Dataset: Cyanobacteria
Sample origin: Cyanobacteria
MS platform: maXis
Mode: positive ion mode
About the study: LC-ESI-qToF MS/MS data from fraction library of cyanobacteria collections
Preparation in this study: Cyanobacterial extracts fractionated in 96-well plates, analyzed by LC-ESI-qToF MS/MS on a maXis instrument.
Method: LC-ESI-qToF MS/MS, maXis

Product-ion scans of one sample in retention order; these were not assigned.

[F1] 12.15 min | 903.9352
data = [(159.0446, 10), (227.0683, 100), (295.0928, 10), (363.1131, 15), (431.1350, 12), (521.5223, 13), (537.5287, 15), (538.5353, 30), (539.5428, 14), (565.5368, 24), (566.5420, 19), (567.1884, 13), (567.5447, 8), (581.5806, 10), (607.5709, 21), (625.5889, 34), (626.5896, 26), (627.5917, 9), (635.2101, 17), (703.2388, 9), (771.2580, 8), (887.0132, 11)]

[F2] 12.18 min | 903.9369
data = [(159.0453, 27), (227.0678, 100), (228.0705, 14), (295.0882, 14), (363.1133, 36), (431.1403, 16), (499.1591, 22), (503.5026, 19), (521.5256, 16), (537.5287, 32), (538.5365, 42), (539.5417, 22), (565.5416, 34), (566.5427, 17), (567.1873, 21), (607.5669, 29), (625.5881, 48), (626.5898, 32), (635.2072, 27), (703.2320, 29), (771.2529, 23), (886.0106, 25)]

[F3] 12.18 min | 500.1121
data = [(91.0272, 7), (98.0345, 7), (159.0449, 39), (210.2252, 8), (227.0690, 100), (228.0692, 19), (253.0133, 6), (261.2601, 6), (295.0893, 6), (296.1051, 8), (321.0369, 14), (325.3341, 6), (333.2908, 6), (363.1147, 30), (389.0562, 11), (415.1707, 7), (431.1368, 11), (434.5121, 7), (457.5236, 6), (486.0177, 6), (496.8265, 24), (497.8324, 31)]

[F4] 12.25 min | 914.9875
data = [(227.0699, 34), (431.1334, 21), (494.8160, 30), (503.5031, 22), (559.5157, 16), (576.5686, 24), (579.5504, 34), (590.5459, 17), (591.5688, 100), (592.5690, 52), (607.5746, 42), (637.6408, 17), (638.6130, 19), (638.6470, 16), (639.6078, 60), (641.6014, 17), (870.0251, 62), (871.0075, 24), (886.0046, 38), (887.0209, 16), (888.0048, 16), (912.1285, 20)]

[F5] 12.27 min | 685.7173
data = [(685.7939, 100)]

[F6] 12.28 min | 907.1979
data = [(159.0446, 12), (227.0655, 100), (241.2979, 13), (245.2227, 15), (363.1148, 25), (431.1320, 25), (495.5231, 12), (499.1572, 19), (503.5092, 15), (539.5392, 28), (565.5370, 21), (566.5445, 20), (567.1898, 26), (568.1855, 12), (607.5635, 16), (625.5895, 24), (635.2078, 32), (636.1993, 12), (703.2371, 25), (705.2285, 14), (904.0378, 37), (905.0390, 31)]

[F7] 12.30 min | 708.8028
data = [(227.0693, 4), (363.3578, 3), (383.3366, 9), (433.5202, 3), (439.4276, 36), (440.4346, 9), (495.5223, 100), (496.5258, 40), (497.5269, 7), (551.6146, 38), (552.6168, 17), (553.6229, 3), (607.7036, 15), (608.7079, 9), (663.7964, 63), (664.8012, 30), (664.8897, 3), (665.8121, 8), (666.8109, 5), (705.8113, 5), (705.8484, 3), (706.8950, 3)]

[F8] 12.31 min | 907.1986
data = [(159.0455, 20), (227.0683, 100), (241.2937, 12), (242.3058, 13), (245.2296, 17), (295.0876, 12), (363.1106, 19), (364.1194, 10), (503.5098, 14), (537.5249, 18), (538.5302, 12), (539.5401, 9), (567.1842, 9), (577.1935, 9), (608.5634, 19), (625.5867, 16), (635.2061, 28), (695.1793, 13), (703.2216, 24), (771.2522, 17), (904.0362, 15), (905.0428, 19)]

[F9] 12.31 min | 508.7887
data = [(207.9856, 42), (227.0672, 65), (234.0878, 39), (301.7082, 40), (303.0580, 56), (303.2763, 46), (305.0466, 80), (316.3427, 45), (348.9859, 47), (375.0779, 36), (388.4510, 37), (392.0880, 42), (407.8177, 48), (439.3766, 43), (441.5251, 36), (469.5550, 36), (474.5322, 53), (476.8242, 38), (493.8362, 37), (506.7865, 100), (506.8240, 57)]

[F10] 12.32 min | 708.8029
data = [(159.0047, 3), (227.0147, 3), (327.1642, 2), (363.0297, 2), (363.2625, 3), (383.2359, 7), (384.2475, 3), (439.3172, 21), (440.3188, 7), (495.3938, 69), (496.3944, 21), (497.3998, 7), (551.4700, 28), (552.4736, 13), (553.4763, 5), (607.5493, 21), (608.5510, 8), (609.5491, 3), (663.6260, 100), (664.6301, 44), (665.6335, 14), (705.6135, 4)]

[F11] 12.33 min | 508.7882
data = [(92.1017, 56), (201.0085, 56), (221.8806, 44), (222.1653, 70), (227.0118, 38), (246.9631, 45), (308.9772, 46), (333.2945, 42), (371.2574, 63), (387.2295, 44), (422.1385, 58), (439.2660, 100), (467.0864, 42), (474.9295, 51), (489.9442, 50), (504.5563, 67), (506.4605, 31)]

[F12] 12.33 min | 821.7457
data = [(135.1224, 7), (157.1347, 18), (162.1532, 12), (163.1666, 6), (167.0585, 5), (227.0075, 9), (245.1744, 5), (263.1993, 6), (301.0738, 6), (457.9575, 6), (488.4550, 6), (495.7133, 7), (508.2823, 6), (685.6108, 100), (686.6136, 61), (687.6216, 11), (688.6151, 10), (697.2411, 5), (777.7357, 6), (785.7647, 6), (819.6885, 6), (819.7608, 9)]

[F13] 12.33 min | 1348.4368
data = [(159.0178, 4), (227.0073, 13), (285.2111, 5), (402.0340, 6), (431.0210, 11), (499.0265, 5), (500.0516, 6), (649.6820, 4), (664.6365, 4), (672.6641, 4), (673.5832, 4), (684.8116, 5), (685.6135, 100), (685.7493, 4), (686.6151, 48), (687.6255, 10), (688.6219, 5), (703.0413, 9), (780.2073, 4), (995.3527, 4), (1017.5820, 5), (1179.0796, 4)]

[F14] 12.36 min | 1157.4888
data = [(226.9510, 38), (240.0254, 6), (336.9160, 6), (345.1579, 6), (352.8974, 6), (368.9204, 7), (382.0525, 7), (415.4290, 6), (430.9157, 7), (488.8571, 6), (494.5664, 100), (495.5699, 26), (496.5703, 11), (497.5694, 10), (498.9007, 24), (499.9078, 9), (686.4429, 9), (724.9888, 6), (790.9968, 6), (792.9175, 6), (819.4704, 6), (1065.2467, 6)]

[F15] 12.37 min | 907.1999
data = [(135.0410, 9), (226.9498, 100), (227.9504, 14), (241.1722, 21), (245.1012, 14), (294.9376, 20), (362.9268, 43), (430.9150, 16), (498.8994, 20), (537.2493, 20), (538.2407, 11), (565.2631, 11), (607.2486, 13), (634.8770, 36), (635.8787, 10), (685.4260, 13), (702.8667, 11), (770.8495, 32), (772.8521, 12), (903.5590, 23), (904.5615, 27), (905.5737, 19)]

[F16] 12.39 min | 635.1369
data = [(122.0950, 5), (127.1503, 5), (144.9514, 4), (146.1156, 4), (158.9618, 30), (226.9502, 100), (231.1932, 7), (294.9394, 9), (336.1643, 5), (351.1841, 5), (362.9255, 90), (363.9339, 11), (430.9148, 72), (430.9618, 5), (431.9095, 7), (482.5344, 6), (498.8997, 19), (499.9013, 10), (606.3870, 5), (631.4338, 5), (632.4468, 5), (633.4282, 14)]

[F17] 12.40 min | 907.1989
data = [(158.9622, 10), (226.9490, 100), (285.2618, 7), (294.9363, 14), (362.9252, 21), (430.9151, 22), (498.9003, 10), (538.2490, 14), (565.2458, 7), (566.8907, 8), (607.2542, 16), (608.9278, 7), (627.2656, 8), (634.8718, 25), (702.8677, 32), (703.8813, 8), (770.8571, 26), (771.8617, 12), (808.5033, 7), (903.5568, 11), (904.5833, 14), (905.5814, 11)]

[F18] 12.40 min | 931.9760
data = [(158.9687, 38), (226.9511, 76), (243.9474, 33), (362.9229, 33), (390.1422, 33), (503.2333, 37), (515.8818, 33), (521.2572, 38), (537.2239, 64), (547.2416, 37), (565.2440, 100), (567.2924, 41), (593.2719, 93), (594.2758, 33), (607.2493, 72), (613.2416, 55), (614.2483, 36), (653.3000, 37), (654.2950, 55), (659.2784, 92), (725.8362, 34), (885.5298, 42)]

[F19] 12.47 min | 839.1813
data = [(146.1145, 12), (158.9622, 10), (226.9493, 100), (242.9265, 7), (243.9355, 8), (294.9346, 17), (325.2232, 8), (362.9253, 32), (427.2214, 7), (430.9128, 44), (494.5782, 7), (498.9003, 43), (499.9033, 7), (566.8914, 58), (567.8922, 9), (568.8961, 12), (634.8742, 22), (702.8639, 75), (703.8702, 12), (704.8677, 9), (770.8553, 24), (798.3024, 10)]

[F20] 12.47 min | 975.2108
data = [(158.9613, 7), (226.9497, 100), (294.9403, 20), (315.2216, 8), (352.8935, 7), (362.9248, 26), (430.9122, 29), (460.9621, 7), (466.5380, 30), (467.5321, 12), (494.5640, 9), (498.8961, 11), (537.2574, 10), (578.4887, 6), (634.8721, 8), (699.3550, 6), (702.8616, 28), (704.9756, 6), (787.7568, 6), (838.8424, 34), (903.5394, 7), (973.6810, 7)]

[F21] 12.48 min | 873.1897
data = [(158.9618, 38), (226.9508, 100), (362.9230, 43), (430.9147, 52), (431.9187, 22), (437.1823, 24), (441.4029, 20), (566.8753, 29), (592.2612, 27), (597.2407, 20), (597.3076, 24), (602.8118, 21), (633.3766, 20), (634.8832, 27), (702.8653, 69), (805.3454, 23), (829.5542, 31), (838.8342, 40), (841.8613, 21), (869.6464, 28), (870.6884, 33), (871.5728, 57)]

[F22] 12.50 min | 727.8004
data = [(113.9918, 5), (138.0622, 5), (158.9664, 6), (218.9192, 5), (226.9507, 24), (230.9279, 5), (242.9208, 5), (318.1743, 6), (319.2162, 5), (362.9256, 9), (364.1870, 4), (430.9154, 5), (589.1534, 5), (594.0028, 5), (607.2031, 7), (640.9520, 5), (660.8258, 5), (685.4358, 100), (686.4415, 80), (687.4437, 8), (688.4725, 8), (725.5658, 5)]

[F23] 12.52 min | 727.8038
data = [(159.0284, 9), (161.0853, 4), (227.0429, 9), (252.9981, 4), (363.0756, 4), (385.4025, 4), (389.0132, 4), (423.0697, 4), (431.0857, 6), (457.0390, 4), (471.4814, 5), (507.3365, 4), (542.0655, 6), (590.0956, 4), (593.0458, 5), (679.6178, 4), (685.7144, 100), (686.7143, 34), (687.7222, 9), (722.7693, 4), (726.1387, 5), (727.7947, 14)]
